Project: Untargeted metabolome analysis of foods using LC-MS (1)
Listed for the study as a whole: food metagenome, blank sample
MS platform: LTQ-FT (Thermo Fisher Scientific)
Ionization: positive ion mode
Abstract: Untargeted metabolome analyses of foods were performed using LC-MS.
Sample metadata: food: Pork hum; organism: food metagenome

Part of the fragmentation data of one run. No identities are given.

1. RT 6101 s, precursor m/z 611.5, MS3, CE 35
mz <- c(187.0, 295.6, 318.4, 323.5, 341.4, 367.3, 421.4, 457.2, 462.0, 467.5, 483.4, 514.0, 519.5, 537.6, 541.1, 555.5, 575.5, 593.5)
RelativeIntensity <- c(18, 18, 9, 20, 11, 10, 56, 35, 54, 12, 12, 9, 16, 100, 14, 33, 56, 63)

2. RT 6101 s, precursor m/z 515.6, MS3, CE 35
mz <- c(170.9, 261.3, 329.1, 339.2, 355.7, 387.4, 395.3, 403.3, 404.2, 413.2, 423.3, 441.7, 497.4)
RelativeIntensity <- c(11, 35, 19, 36, 18, 8, 18, 7, 8, 21, 100, 7, 74)

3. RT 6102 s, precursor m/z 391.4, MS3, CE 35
mz <- c(96.8, 235.6, 272.6, 317.3, 335.2, 373.1)
RelativeIntensity <- c(6, 4, 12, 13, 100, 16)

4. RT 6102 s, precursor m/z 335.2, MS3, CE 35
mz <- c(299.3, 317.4)
RelativeIntensity <- c(100, 99)

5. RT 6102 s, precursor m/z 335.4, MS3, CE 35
mz <- c(195.4)
RelativeIntensity <- c(100)

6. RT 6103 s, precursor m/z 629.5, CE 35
mz <- c(299.4, 337.4, 351.4, 369.5, 439.5, 473.6, 495.5, 497.5, 513.4, 515.6, 517.4, 529.6, 531.6, 537.7, 555.6, 562.6, 593.6, 611.5)
RelativeIntensity <- c(3, 6, 5, 4, 4, 6, 4, 11, 5, 15, 7, 5, 4, 4, 3, 2, 11, 100)

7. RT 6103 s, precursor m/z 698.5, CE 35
mz <- c(332.5, 335.3, 349.5, 387.3, 391.5, 407.8, 474.3, 546.2, 549.5, 559.7, 571.6, 573.1, 575.4, 647.5, 673.6, 681.7, 682.6, 683.5)
RelativeIntensity <- c(20, 28, 22, 23, 21, 27, 19, 25, 23, 42, 59, 33, 48, 100, 24, 34, 87, 35)

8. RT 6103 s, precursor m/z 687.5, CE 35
mz <- c(287.1, 317.3, 319.3, 335.3, 375.4, 391.4, 547.4, 557.5, 559.1, 560.3, 586.5, 587.5, 617.7, 630.9, 651.4, 668.6, 669.6, 670.7)
RelativeIntensity <- c(9, 16, 17, 100, 18, 88, 20, 18, 15, 18, 11, 14, 15, 12, 24, 19, 81, 23)

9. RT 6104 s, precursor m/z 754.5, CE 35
mz <- c(347.5, 385.7, 390.3, 391.5, 439.1, 500.4, 543.5, 545.6, 586.4, 613.8, 621.7, 687.8, 700.7, 705.3, 711.7, 719.4, 736.7, 737.6)
RelativeIntensity <- c(13, 13, 37, 35, 13, 18, 21, 14, 18, 12, 12, 19, 13, 64, 27, 22, 100, 41)

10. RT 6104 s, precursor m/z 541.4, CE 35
mz <- c(203.1, 222.2, 259.3, 286.3, 315.1, 327.3, 355.2, 389.5, 411.3, 432.2, 449.1, 492.3, 495.6, 499.8, 509.2, 522.5, 523.5, 535.6)
RelativeIntensity <- c(3, 6, 1, 4, 4, 5, 1, 1, 100, 2, 1, 2, 2, 2, 2, 12, 31, 3)

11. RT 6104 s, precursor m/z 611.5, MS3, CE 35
mz <- c(263.4, 265.3, 301.3, 319.4, 365.2, 385.4, 391.7, 407.3, 433.5, 465.5, 493.6, 501.6, 519.5, 527.8, 537.5, 555.6, 569.2, 593.5)
RelativeIntensity <- c(11, 12, 11, 11, 14, 28, 14, 13, 10, 21, 25, 25, 65, 13, 10, 44, 21, 100)

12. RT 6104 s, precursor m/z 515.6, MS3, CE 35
mz <- c(226.5, 289.3, 319.5, 327.8, 337.0, 403.1, 405.4, 417.6, 423.6, 431.4, 435.5, 441.7, 497.5)
RelativeIntensity <- c(17, 51, 9, 7, 10, 16, 31, 32, 100, 11, 41, 18, 74)

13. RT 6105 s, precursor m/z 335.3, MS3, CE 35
mz <- c(150.7, 247.1, 265.4, 317.5)
RelativeIntensity <- c(10, 34, 78, 100)

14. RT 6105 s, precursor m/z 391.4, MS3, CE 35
mz <- c(237.5, 335.3)
RelativeIntensity <- c(12, 100)

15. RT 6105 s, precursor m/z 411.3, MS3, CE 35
mz <- c(133.5, 149.0, 190.9, 229.2, 236.4, 292.2, 298.6, 316.3, 317.5, 322.5, 326.4, 334.4, 340.2)
RelativeIntensity <- c(2, 15, 6, 3, 4, 4, 8, 17, 21, 15, 5, 100, 3)

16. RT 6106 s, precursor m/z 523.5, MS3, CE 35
mz <- c(243.2, 260.7, 261.3, 290.3, 298.7, 317.5, 421.6, 469.7)
RelativeIntensity <- c(20, 66, 39, 51, 18, 100, 83, 57)

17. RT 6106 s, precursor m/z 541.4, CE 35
mz <- c(175.3, 234.2, 243.2, 261.9, 327.4, 333.0, 389.3, 411.3, 450.3, 492.5, 493.5, 500.1, 506.5, 507.7, 509.5, 510.5, 523.4, 524.4)
RelativeIntensity <- c(3, 1, 3, 2, 8, 4, 1, 100, 2, 3, 2, 4, 2, 2, 10, 3, 53, 2)

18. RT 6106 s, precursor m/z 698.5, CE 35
mz <- c(352.4, 389.5, 407.4, 531.5, 545.5, 561.6, 575.6, 577.4, 615.6, 629.4, 645.8, 646.9, 647.6, 665.0, 671.0, 681.7, 682.8, 683.6)
RelativeIntensity <- c(28, 35, 28, 34, 51, 52, 86, 31, 44, 28, 37, 100, 84, 57, 29, 50, 79, 56)

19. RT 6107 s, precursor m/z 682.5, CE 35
mz <- c(333.3, 371.5, 373.6, 387.1, 389.3, 430.4, 532.9, 534.1, 553.5, 585.6, 597.6, 620.3, 629.1, 647.5, 653.9, 655.7, 664.7, 665.6)
RelativeIntensity <- c(13, 23, 11, 14, 34, 16, 24, 13, 15, 11, 100, 12, 11, 35, 12, 16, 58, 15)

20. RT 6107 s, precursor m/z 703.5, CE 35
mz <- c(317.4, 335.3, 367.3, 375.3, 391.3, 407.3, 423.4, 572.6, 575.7, 576.5, 577.3, 590.5, 591.4, 603.6, 667.6, 674.3, 685.5, 686.7)
RelativeIntensity <- c(23, 27, 76, 20, 17, 15, 25, 32, 15, 61, 21, 20, 24, 19, 16, 15, 100, 49)

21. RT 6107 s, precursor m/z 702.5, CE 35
mz <- c(335.3, 349.3, 351.4, 367.3, 375.3, 407.3, 428.9, 563.5, 575.5, 576.6, 589.6, 603.4, 617.4, 647.5, 653.5, 657.6, 684.7, 685.5)
RelativeIntensity <- c(40, 23, 31, 48, 32, 40, 22, 22, 100, 55, 60, 24, 21, 32, 23, 23, 28, 64)

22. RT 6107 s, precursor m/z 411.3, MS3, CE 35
mz <- c(181.0, 219.1, 243.1, 263.2, 264.3, 275.2, 281.2, 287.5, 289.1, 290.9, 299.3, 316.4, 317.3, 334.3, 351.4, 393.4)
RelativeIntensity <- c(2, 1, 1, 1, 1, 2, 7, 2, 1, 1, 6, 26, 5, 100, 3, 3)

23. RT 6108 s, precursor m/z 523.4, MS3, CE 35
mz <- c(151.0, 184.0, 261.2, 298.5, 421.3, 446.7)
RelativeIntensity <- c(7, 35, 100, 14, 20, 22)

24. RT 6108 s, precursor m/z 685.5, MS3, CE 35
mz <- c(230.4, 243.0, 349.3, 407.2, 471.5, 586.6, 667.9, 668.8)
RelativeIntensity <- c(14, 25, 100, 20, 11, 37, 37, 22)

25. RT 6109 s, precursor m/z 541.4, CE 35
mz <- c(253.0, 260.3, 281.5, 334.9, 367.2, 373.3, 411.3, 412.0, 453.4, 495.2, 522.9, 523.6, 524.5, 531.6)
RelativeIntensity <- c(1, 2, 4, 2, 1, 3, 100, 1, 4, 4, 10, 41, 2, 8)

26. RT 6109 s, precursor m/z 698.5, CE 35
mz <- c(348.2, 351.2, 407.3, 507.4, 531.6, 557.7, 573.5, 575.4, 599.6, 601.4, 629.5, 647.3, 651.8, 665.0, 665.6, 681.8, 682.9, 683.7)
RelativeIntensity <- c(14, 28, 18, 17, 21, 16, 25, 59, 20, 28, 99, 66, 15, 27, 38, 62, 100, 37)

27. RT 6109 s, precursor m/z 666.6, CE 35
mz <- c(223.2, 325.4, 331.4, 356.6, 371.2, 478.1, 517.5, 531.3, 540.4, 553.7, 562.8, 582.1, 617.6, 630.3, 631.3, 643.2, 648.3, 649.4)
RelativeIntensity <- c(16, 17, 14, 18, 13, 21, 30, 29, 18, 13, 12, 15, 49, 12, 25, 11, 100, 50)

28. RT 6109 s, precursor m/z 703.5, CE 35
mz <- c(327.1, 335.2, 353.6, 367.4, 389.5, 391.3, 407.5, 409.4, 561.4, 573.6, 575.7, 577.5, 588.6, 589.5, 592.1, 603.7, 685.6, 686.7)
RelativeIntensity <- c(22, 24, 17, 30, 19, 20, 43, 33, 19, 63, 18, 16, 20, 33, 18, 23, 100, 16)

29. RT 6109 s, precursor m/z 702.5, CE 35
mz <- c(333.2, 336.0, 351.4, 367.4, 375.0, 407.2, 418.4, 423.3, 575.5, 576.6, 588.6, 589.6, 603.6, 615.6, 645.4, 659.5, 684.4, 685.5)
RelativeIntensity <- c(23, 19, 41, 96, 19, 19, 20, 76, 46, 19, 24, 26, 23, 32, 20, 29, 49, 100)

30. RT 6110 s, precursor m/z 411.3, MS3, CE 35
mz <- c(130.9, 131.6, 187.2, 219.4, 220.2, 271.4, 281.5, 289.6, 294.5, 316.3, 317.4, 334.4, 351.3, 393.5)
RelativeIntensity <- c(2, 1, 5, 1, 4, 1, 2, 2, 2, 18, 15, 100, 4, 1)

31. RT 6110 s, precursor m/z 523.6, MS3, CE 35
mz <- c(166.1, 243.0, 261.3, 384.7, 421.4, 465.5, 509.5)
RelativeIntensity <- c(26, 16, 15, 4, 100, 18, 13)

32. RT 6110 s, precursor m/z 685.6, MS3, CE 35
mz <- c(223.2, 251.2, 429.3, 480.6, 503.4, 543.8, 575.2, 585.4, 587.4, 589.5, 601.6, 614.4, 629.6, 641.9, 649.2, 658.8, 667.2, 671.6)
RelativeIntensity <- c(27, 57, 77, 66, 100, 33, 57, 84, 71, 99, 62, 66, 50, 39, 31, 23, 24, 25)

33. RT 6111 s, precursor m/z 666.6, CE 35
mz <- c(210.2, 283.5, 284.7, 311.4, 482.8, 498.2, 527.0, 534.9, 581.0, 599.6, 603.7, 625.9, 627.1, 630.0, 635.3, 648.5, 649.4, 650.1)
RelativeIntensity <- c(14, 13, 11, 13, 15, 19, 11, 14, 18, 15, 13, 14, 14, 12, 12, 100, 21, 25)

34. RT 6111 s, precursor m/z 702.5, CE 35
mz <- c(352.4, 367.3, 389.3, 391.5, 407.4, 531.5, 561.9, 563.5, 575.6, 576.6, 588.5, 589.5, 591.6, 603.5, 648.8, 667.2, 684.6, 685.7)
RelativeIntensity <- c(50, 59, 55, 65, 56, 78, 44, 52, 91, 72, 72, 100, 71, 77, 59, 51, 49, 78)

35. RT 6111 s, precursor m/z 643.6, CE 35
mz <- c(289.1, 313.4, 319.2, 339.3, 365.6, 409.3, 423.6, 483.3, 484.6, 492.4, 527.5, 533.7, 565.6, 568.4, 591.5, 607.7, 612.3, 625.6)
RelativeIntensity <- c(5, 5, 5, 7, 4, 7, 4, 3, 4, 5, 13, 7, 4, 3, 4, 6, 6, 100)

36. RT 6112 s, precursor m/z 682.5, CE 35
mz <- c(284.6, 317.1, 333.0, 335.4, 373.2, 387.3, 409.4, 430.4, 451.5, 535.6, 554.5, 585.4, 589.5, 594.5, 595.4, 597.6, 646.7, 664.7)
RelativeIntensity <- c(12, 7, 10, 9, 15, 11, 9, 19, 8, 9, 11, 10, 7, 7, 18, 100, 8, 54)

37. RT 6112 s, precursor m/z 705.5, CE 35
mz <- c(335.4, 353.3, 367.4, 369.2, 391.4, 393.2, 408.3, 409.4, 424.4, 547.9, 577.5, 579.7, 590.4, 592.6, 593.5, 668.7, 686.7, 687.7)
RelativeIntensity <- c(58, 87, 15, 26, 51, 17, 16, 100, 17, 16, 29, 16, 16, 15, 60, 16, 39, 57)

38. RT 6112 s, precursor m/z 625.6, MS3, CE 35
mz <- c(273.1, 330.7, 349.2, 430.8, 447.4, 449.5, 453.9, 457.2, 473.6, 511.1, 516.0, 532.4, 551.7, 553.6, 569.7, 589.6, 597.2, 607.5)
RelativeIntensity <- c(34, 26, 27, 23, 25, 29, 29, 23, 36, 48, 30, 27, 42, 44, 100, 26, 54, 92)

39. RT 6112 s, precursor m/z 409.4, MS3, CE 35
mz <- c(353.5)
RelativeIntensity <- c(100)

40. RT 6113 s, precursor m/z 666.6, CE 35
mz <- c(198.0, 261.4, 281.0, 311.5, 335.2, 477.3, 513.6, 518.6, 525.6, 569.2, 581.8, 593.2, 617.4, 630.5, 648.8)
RelativeIntensity <- c(6, 11, 18, 10, 6, 20, 4, 20, 6, 24, 28, 20, 40, 17, 100)

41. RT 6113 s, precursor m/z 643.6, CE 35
mz <- c(277.2, 294.3, 373.3, 463.2, 467.6, 475.3, 496.8, 509.4, 527.4, 555.2, 564.7, 572.3, 573.2, 599.8, 607.6, 614.3, 625.5, 626.4)
RelativeIntensity <- c(5, 4, 3, 13, 5, 3, 6, 6, 14, 4, 4, 3, 6, 7, 11, 5, 100, 4)

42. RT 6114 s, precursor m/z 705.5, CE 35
mz <- c(305.3, 335.3, 337.3, 351.2, 352.4, 353.4, 354.2, 367.3, 375.1, 391.5, 409.4, 425.3, 561.8, 579.7, 593.4, 686.5, 687.6, 688.8)
RelativeIntensity <- c(15, 38, 28, 16, 15, 85, 16, 19, 22, 16, 100, 23, 16, 17, 40, 22, 88, 35)

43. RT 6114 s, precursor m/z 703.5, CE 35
mz <- c(335.2, 349.2, 351.3, 353.4, 367.3, 391.3, 407.3, 423.4, 561.4, 573.5, 589.4, 591.4, 603.6, 604.5, 629.6, 647.5, 684.8, 685.6)
RelativeIntensity <- c(18, 15, 39, 19, 43, 11, 16, 23, 21, 22, 44, 27, 100, 13, 32, 15, 33, 56)

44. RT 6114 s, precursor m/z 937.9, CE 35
mz <- c(293.3, 373.4, 417.3, 431.3, 434.7, 517.6, 523.0, 565.4, 625.6, 643.2, 685.4, 775.6, 807.4, 849.7, 864.0, 896.0, 902.0, 919.6)
RelativeIntensity <- c(9, 21, 71, 21, 9, 9, 6, 8, 100, 21, 15, 10, 7, 13, 27, 8, 8, 48)

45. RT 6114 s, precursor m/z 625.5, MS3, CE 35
mz <- c(201.4, 209.3, 255.3, 257.3, 265.2, 273.3, 275.4, 289.2, 363.2, 399.6, 469.8, 533.4, 551.6, 553.0, 565.0, 567.3, 569.5, 607.5)
RelativeIntensity <- c(10, 28, 16, 14, 20, 13, 20, 17, 13, 12, 16, 16, 33, 10, 10, 16, 34, 100)

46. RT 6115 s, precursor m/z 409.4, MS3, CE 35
mz <- c(354.4)
RelativeIntensity <- c(100)

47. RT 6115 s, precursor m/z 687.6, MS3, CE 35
mz <- c(573.7, 587.6, 613.5)
RelativeIntensity <- c(64, 100, 22)

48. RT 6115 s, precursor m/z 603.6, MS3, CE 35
mz <- c(375.3, 491.6, 585.5)
RelativeIntensity <- c(34, 100, 7)

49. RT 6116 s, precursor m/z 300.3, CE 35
mz <- c(239.4, 282.4, 283.4)
RelativeIntensity <- c(2, 12, 100)

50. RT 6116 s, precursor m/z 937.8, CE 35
mz <- c(369.4, 373.2, 391.1, 417.1, 466.4, 613.0, 625.6, 642.9, 643.7, 666.4, 669.5, 679.6, 680.9, 762.0, 864.1, 903.5, 919.4, 920.3)
RelativeIntensity <- c(4, 27, 7, 22, 6, 9, 100, 39, 5, 4, 6, 4, 4, 4, 9, 4, 5, 5)

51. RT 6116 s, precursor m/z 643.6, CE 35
mz <- c(211.0, 217.1, 274.4, 311.3, 313.0, 439.4, 490.5, 508.8, 515.4, 527.2, 529.4, 551.9, 559.6, 569.6, 571.4, 573.3, 607.6, 625.5)
RelativeIntensity <- c(10, 17, 9, 7, 14, 11, 8, 7, 22, 17, 7, 7, 7, 15, 7, 10, 10, 100)

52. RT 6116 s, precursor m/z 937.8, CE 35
mz <- c(331.1, 373.3, 374.3, 391.3, 417.2, 431.0, 625.6, 626.4, 642.7, 644.0, 667.4, 669.3, 680.7, 686.1, 689.3, 863.8, 864.9, 920.7)
RelativeIntensity <- c(14, 5, 5, 13, 40, 14, 100, 64, 11, 29, 6, 9, 7, 8, 8, 7, 5, 10)

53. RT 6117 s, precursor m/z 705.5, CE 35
mz <- c(335.4, 353.3, 367.9, 409.5, 410.5, 503.7, 535.6, 572.9, 575.3, 576.4, 593.5, 604.9, 605.8, 621.8, 648.1, 649.5, 687.5, 688.8)
RelativeIntensity <- c(52, 100, 19, 84, 32, 13, 16, 10, 16, 11, 23, 11, 20, 10, 11, 23, 57, 13)

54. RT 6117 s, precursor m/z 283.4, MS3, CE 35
mz <- c(92.9, 95.0, 96.7, 100.9, 121.1, 135.1, 149.3, 163.3, 181.1)
RelativeIntensity <- c(90, 36, 28, 10, 87, 24, 65, 100, 12)

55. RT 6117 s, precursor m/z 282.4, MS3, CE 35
mz <- c(95.1, 111.0, 134.9, 219.2)
RelativeIntensity <- c(48, 61, 94, 100)

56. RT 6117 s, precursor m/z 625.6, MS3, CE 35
mz <- c(371.5, 373.4, 391.2, 414.0)
RelativeIntensity <- c(61, 100, 38, 42)

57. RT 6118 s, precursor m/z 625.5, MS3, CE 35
mz <- c(187.3, 274.5, 285.3, 295.0, 321.4, 343.0, 363.1, 371.4, 453.3, 509.9, 529.5, 531.5, 589.5, 607.7)
RelativeIntensity <- c(73, 37, 24, 13, 45, 16, 10, 34, 22, 63, 32, 11, 9, 100)

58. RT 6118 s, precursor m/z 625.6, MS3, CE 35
mz <- c(373.4, 414.2, 540.0)
RelativeIntensity <- c(100, 23, 59)

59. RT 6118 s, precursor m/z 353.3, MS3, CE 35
mz <- c(120.5, 175.4, 195.1)
RelativeIntensity <- c(63, 100, 70)

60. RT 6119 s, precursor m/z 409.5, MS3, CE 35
mz <- c(353.4)
RelativeIntensity <- c(100)
